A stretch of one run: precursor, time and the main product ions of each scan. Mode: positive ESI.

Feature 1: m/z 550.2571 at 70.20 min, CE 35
++++ 50-100%: 403.2118
++ 5-20%: 421.0245, 475.2711
+ 0-5%: 178.9716, 308.1434, 318.0951, 532.3346

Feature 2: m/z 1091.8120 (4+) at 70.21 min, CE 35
++++ 50-100%: 929.1113
+++ 20-50%: 767.3699, 1027.5012
++ 5-20%: 353.0692, 600.6808, 865.5314, 899.5802, 911.4611, 1009.1570, 1073.3824

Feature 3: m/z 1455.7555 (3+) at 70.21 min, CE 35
++++ 50-100%: 1392.5408, 1393.3721, 1580.3666
+++ 20-50%: 1036.5662, 1222.9475, 1298.9805, 1327.2452, 1572.3173, 1607.9048, 1791.8395

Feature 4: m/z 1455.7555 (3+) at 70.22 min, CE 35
++++ 50-100%: 1393.0078
+++ 20-50%: 1335.9613
++ 5-20%: 936.9088, 1045.4810, 1280.1733, 1562.9235, 1580.1433, 1693.6226, 1694.7679, 1807.2616

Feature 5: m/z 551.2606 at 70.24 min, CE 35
++++ 50-100%: 403.2356
++ 5-20%: 404.2516, 421.0228, 475.2103
+ 0-5%: 179.0690, 308.1869, 422.1104, 476.3116, 532.1489

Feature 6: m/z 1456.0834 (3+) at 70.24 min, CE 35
++++ 50-100%: 954.4825, 1279.6748, 1392.5574
+++ 20-50%: 804.4365, 1280.4041, 1356.3790, 1580.1584, 1748.9518, 1806.5828
++ 5-20%: 1393.4845

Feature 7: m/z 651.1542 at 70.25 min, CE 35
++++ 50-100%: 271.0239, 272.0211, 520.1768
+++ 20-50%: 519.2491
++ 5-20%: 434.0969, 566.2034
+ 0-5%: 313.1706, 404.2267, 476.0686, 634.4220

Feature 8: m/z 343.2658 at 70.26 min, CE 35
++++ 50-100%: 325.1757
+ 0-5%: 307.2576, 326.2459

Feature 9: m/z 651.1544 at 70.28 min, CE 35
++++ 50-100%: 271.0584, 272.0872, 520.1156
+++ 20-50%: 519.1137
++ 5-20%: 566.0349
+ 0-5%: 434.0807, 476.1698, 502.2964, 633.5189, 634.2817

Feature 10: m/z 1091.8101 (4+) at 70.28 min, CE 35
++++ 50-100%: 767.3835, 929.3326
++ 5-20%: 749.1479, 770.1704, 865.3372, 875.4777, 1019.5800, 1026.9661, 1055.2432, 1073.3513

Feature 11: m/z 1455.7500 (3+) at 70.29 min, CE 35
++++ 50-100%: 1392.6272
++ 5-20%: 963.8159, 1137.9878, 1223.0938, 1336.8872, 1394.1619, 1580.4125, 1693.4972, 1752.6622, 1973.6414

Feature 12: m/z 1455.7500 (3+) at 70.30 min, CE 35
++++ 50-100%: 1305.4955, 1380.5179
+++ 20-50%: 601.2623, 905.6627, 990.2338, 1212.9797, 1862.2255

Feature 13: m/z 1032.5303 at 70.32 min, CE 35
++++ 50-100%: 1014.2906
++ 5-20%: 870.2141
+ 0-5%: 421.2483, 769.4841, 795.5969, 852.0089, 852.8759, 870.8981, 885.2509, 1021.3263

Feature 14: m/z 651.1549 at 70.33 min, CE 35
++++ 50-100%: 271.0639, 272.1188, 520.1790
++ 5-20%: 476.0481, 519.3391, 566.0110
+ 0-5%: 404.0742, 433.4780, 434.1553, 565.2139

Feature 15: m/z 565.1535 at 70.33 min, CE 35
++++ 50-100%: 271.0573
+++ 20-50%: 433.1047
+ 0-5%: 403.1669, 505.3703, 528.3790, 529.1615, 546.3901, 547.3796

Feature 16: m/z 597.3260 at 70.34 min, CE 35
++++ 50-100%: 579.4056
+++ 20-50%: 433.0621, 465.1802, 553.2476, 561.3441
++ 5-20%: 301.0351, 388.8605, 393.3580, 537.4579, 580.7290

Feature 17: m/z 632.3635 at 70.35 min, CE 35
++++ 50-100%: 435.2242, 579.2779
++ 5-20%: 295.0359, 417.3952, 596.0491, 596.9539, 614.4398
+ 0-5%: 381.6639, 382.3956, 485.1121

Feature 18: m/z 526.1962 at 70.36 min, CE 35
++++ 50-100%: 399.3093, 467.1852, 468.4573, 507.4482
+++ 20-50%: 223.1125, 261.2333, 295.2846, 374.1521, 384.4614, 458.3685

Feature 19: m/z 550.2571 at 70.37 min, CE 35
++++ 50-100%: 404.2770, 405.2721
+++ 20-50%: 403.2850
++ 5-20%: 422.1791, 423.1884, 476.2279, 477.2877
+ 0-5%: 179.1430, 421.1888, 533.2230

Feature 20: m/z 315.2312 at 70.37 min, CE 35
++++ 50-100%: 283.1775, 297.1920
+++ 20-50%: 265.1303
++ 5-20%: 173.1718, 203.1353, 223.1374, 225.1962, 255.2144, 269.3049
+ 0-5%: 209.0657

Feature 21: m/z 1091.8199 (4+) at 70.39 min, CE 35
++++ 50-100%: 1058.7534, 1143.0132, 1313.4922, 1362.6300
+++ 20-50%: 768.3761, 930.2021, 1105.5471, 1192.0884, 1221.1853, 1411.4664

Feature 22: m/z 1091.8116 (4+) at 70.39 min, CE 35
++++ 50-100%: 767.2092, 929.1278
+++ 20-50%: 1058.7799, 1143.0249, 1191.8459, 1220.9304, 1362.5071, 1392.4022, 1393.0450, 1411.1428

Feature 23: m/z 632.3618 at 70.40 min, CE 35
++++ 50-100%: 435.4272, 579.4137
+++ 20-50%: 417.3914
++ 5-20%: 382.2240, 434.8161, 578.6830, 596.5463, 597.2625, 614.1290
+ 0-5%: 295.1324

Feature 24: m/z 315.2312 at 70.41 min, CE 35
++++ 50-100%: 283.1877, 297.1868
+++ 20-50%: 265.2734
++ 5-20%: 173.0529, 203.1524, 223.1357, 225.1439, 241.2021, 255.1892, 269.1952

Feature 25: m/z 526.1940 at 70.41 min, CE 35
++++ 50-100%: 363.3976, 454.3154, 507.2181, 508.3827
+++ 20-50%: 360.7261, 364.1606, 396.1174, 411.0963, 480.5025, 509.1790

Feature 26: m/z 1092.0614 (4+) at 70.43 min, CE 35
++++ 50-100%: 929.3978
+++ 20-50%: 767.3152
++ 5-20%: 678.3416, 893.4607, 911.8967, 1027.0426, 1058.7590, 1352.8593
+ 0-5%: 698.6014, 1055.4269

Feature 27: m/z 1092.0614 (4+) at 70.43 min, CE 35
++++ 50-100%: 767.2725, 929.2334
+++ 20-50%: 930.4390, 1021.8833, 1058.7677, 1142.9192, 1191.9689, 1362.4364, 1411.6359
++ 5-20%: 865.3097

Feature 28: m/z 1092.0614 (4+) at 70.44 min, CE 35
++++ 50-100%: 930.3425, 1058.8754, 1191.9769
+++ 20-50%: 768.2747, 1021.9614, 1143.2424, 1221.0037, 1356.7001, 1393.0336
++ 5-20%: 1221.6345

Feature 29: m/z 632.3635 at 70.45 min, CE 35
++++ 50-100%: 435.3678, 579.3323
+++ 20-50%: 417.3643
++ 5-20%: 295.1285, 485.1217, 501.3448, 572.1467, 596.7865, 599.2578, 614.1870

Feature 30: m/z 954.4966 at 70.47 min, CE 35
++++ 50-100%: 792.2977
++ 5-20%: 671.4717, 703.3847, 774.4650
+ 0-5%: 685.4005, 816.4559, 882.3773, 900.5540, 918.3809, 936.3931

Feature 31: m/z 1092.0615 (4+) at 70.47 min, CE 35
++++ 50-100%: 1058.9667, 1362.5360
+++ 20-50%: 572.1587, 930.3798, 1143.1117, 1221.1356, 1313.3729, 1314.0803, 1392.8297, 1411.3683

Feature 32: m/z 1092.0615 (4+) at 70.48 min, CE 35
++++ 50-100%: 929.2766
+++ 20-50%: 767.3683, 1058.6344, 1313.3938, 1362.5031
++ 5-20%: 1105.3115, 1142.8560, 1191.8103, 1392.3829, 1787.4545

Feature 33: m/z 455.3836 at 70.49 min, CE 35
++++ 50-100%: 437.3188
+++ 20-50%: 367.1975, 408.9460
++ 5-20%: 219.1181, 267.1447, 325.1073, 393.0291, 411.1938, 419.2629, 438.2520

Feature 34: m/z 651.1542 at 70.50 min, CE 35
++++ 50-100%: 271.0210, 519.0671
++ 5-20%: 433.1525
+ 0-5%: 403.2162, 475.1406, 521.1736, 564.4870, 565.1133

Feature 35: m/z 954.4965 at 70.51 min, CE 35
++++ 50-100%: 792.3629
++ 5-20%: 671.3174, 703.4504, 918.5120
+ 0-5%: 774.4088, 816.4798, 834.4939, 882.4522, 900.4700, 936.3942

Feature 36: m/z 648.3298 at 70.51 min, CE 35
++++ 50-100%: 373.1578, 519.1870
++ 5-20%: 223.1122, 327.1198, 341.0643, 399.3010, 416.2515, 502.3304, 573.3572, 630.2313

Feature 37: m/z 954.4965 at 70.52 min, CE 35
++++ 50-100%: 793.4255
+++ 20-50%: 792.6866
++ 5-20%: 672.4636, 704.4946, 775.3390, 901.3913, 919.5009
+ 0-5%: 703.2752, 817.4639, 937.4333

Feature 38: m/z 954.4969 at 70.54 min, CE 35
++++ 50-100%: 792.3503
++ 5-20%: 671.4732, 703.5137, 774.3795, 918.5359
+ 0-5%: 816.5207, 834.4816, 882.3736, 900.4996, 936.4189

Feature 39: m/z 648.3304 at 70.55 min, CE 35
++++ 50-100%: 373.2731, 519.2719
++ 5-20%: 223.1602, 327.1685, 341.3530, 399.3345, 416.1656, 573.2923
+ 0-5%: 444.1564, 502.3671

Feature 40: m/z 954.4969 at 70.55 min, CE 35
++++ 50-100%: 793.3782
+++ 20-50%: 792.6119
++ 5-20%: 672.4601, 704.5273, 775.4985, 919.4495
+ 0-5%: 703.4960, 817.5264, 901.3906, 937.5007

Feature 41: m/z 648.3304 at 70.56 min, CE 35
++++ 50-100%: 374.2031, 520.2953
+++ 20-50%: 373.3102, 519.3154
++ 5-20%: 223.0302, 341.1962, 342.2706, 416.4733, 417.2109, 574.3176

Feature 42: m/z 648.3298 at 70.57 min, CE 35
++++ 50-100%: 373.1191, 519.2331
++ 5-20%: 223.0474, 315.0945, 327.0260, 341.0984, 399.3596, 416.3329, 502.2837, 573.2829

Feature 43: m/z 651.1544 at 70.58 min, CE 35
++++ 50-100%: 271.0639, 519.0556
++ 5-20%: 433.1149, 521.2955
+ 0-5%: 375.2528, 403.2153, 475.2275, 501.1553, 520.4881, 565.0405

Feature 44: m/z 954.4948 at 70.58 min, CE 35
++++ 50-100%: 793.4128
+++ 20-50%: 792.5746
++ 5-20%: 672.4894, 704.5419, 775.3668, 901.3538
+ 0-5%: 671.5062, 703.6685, 817.5404, 919.5432

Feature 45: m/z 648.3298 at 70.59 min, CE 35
++++ 50-100%: 374.1718, 520.2305
+++ 20-50%: 373.1888, 519.2236
++ 5-20%: 223.0670, 327.1426, 342.2060, 400.3140, 417.2585, 574.1779

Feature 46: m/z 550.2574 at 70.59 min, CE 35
++++ 50-100%: 403.3284
++ 5-20%: 421.0159, 475.2781
+ 0-5%: 179.0282, 243.2171, 302.1353, 308.0508, 318.1343, 532.2808

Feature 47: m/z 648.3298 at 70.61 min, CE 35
++++ 50-100%: 374.2188, 520.2167
+++ 20-50%: 373.2648, 519.1877
++ 5-20%: 223.0760, 327.1768, 342.2609, 416.1911, 417.2482, 574.1741

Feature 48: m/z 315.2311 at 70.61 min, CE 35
++++ 50-100%: 283.1939, 297.1816
+++ 20-50%: 265.1356
++ 5-20%: 173.1921, 223.1789, 225.2489, 255.1721, 269.2121
+ 0-5%: 209.1174, 241.0291

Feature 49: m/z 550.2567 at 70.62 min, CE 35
++++ 50-100%: 403.2238
++ 5-20%: 421.0298, 475.1927
+ 0-5%: 179.0246, 301.1495, 302.1467, 307.9451, 531.4732, 532.3477

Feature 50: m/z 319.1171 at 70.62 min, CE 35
++++ 50-100%: 203.0119
+ 0-5%: 300.3499, 301.3299

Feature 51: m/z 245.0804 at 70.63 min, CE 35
++++ 50-100%: 188.9675
+ 0-5%: 207.0563, 227.1411

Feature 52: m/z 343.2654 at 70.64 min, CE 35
++++ 50-100%: 325.3016
++ 5-20%: 307.2594
+ 0-5%: 247.2162, 269.1698

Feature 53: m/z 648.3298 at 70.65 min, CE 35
++++ 50-100%: 375.2802, 520.4316, 521.3459
+++ 20-50%: 373.2058, 374.2793
++ 5-20%: 329.0822, 341.2726, 401.2869, 418.2368, 632.3571

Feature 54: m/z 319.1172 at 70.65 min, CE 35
++++ 50-100%: 203.0073
+ 0-5%: 301.2918

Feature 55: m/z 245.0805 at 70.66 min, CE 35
++++ 50-100%: 188.9900
+ 0-5%: 207.0151, 227.0346

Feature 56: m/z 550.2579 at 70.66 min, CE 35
++++ 50-100%: 403.3238
++ 5-20%: 421.0475, 475.2043
+ 0-5%: 179.1058, 301.3067, 302.2285, 308.0844, 531.6346, 532.3644

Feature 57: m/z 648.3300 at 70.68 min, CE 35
++++ 50-100%: 521.2766
+++ 20-50%: 374.3864, 375.3094, 520.3364
++ 5-20%: 225.1724, 341.1829, 342.3759, 373.3054, 418.2139, 575.3503

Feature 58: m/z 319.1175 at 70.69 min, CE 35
++++ 50-100%: 203.0724
+ 0-5%: 300.4390, 301.2069

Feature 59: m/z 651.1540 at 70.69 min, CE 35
++++ 50-100%: 271.0510, 272.1071, 520.2260
+++ 20-50%: 519.1271
++ 5-20%: 375.2187, 434.1045, 476.0178, 521.5883, 522.3371, 566.0797

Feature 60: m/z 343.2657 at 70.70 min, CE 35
++++ 50-100%: 325.2470
+ 0-5%: 123.0672, 247.2024, 282.7712, 307.1870

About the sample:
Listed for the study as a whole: Petroselinum crispum, blank sample
Mass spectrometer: LTQ-FT (Thermo Fisher Scientific)
Sample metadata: organism: Petroselinum crispum; treatment: greenhouse grown; cultivar: Paramount; tissue: shoot
Project: LC-MS analysis of parsley
Accession: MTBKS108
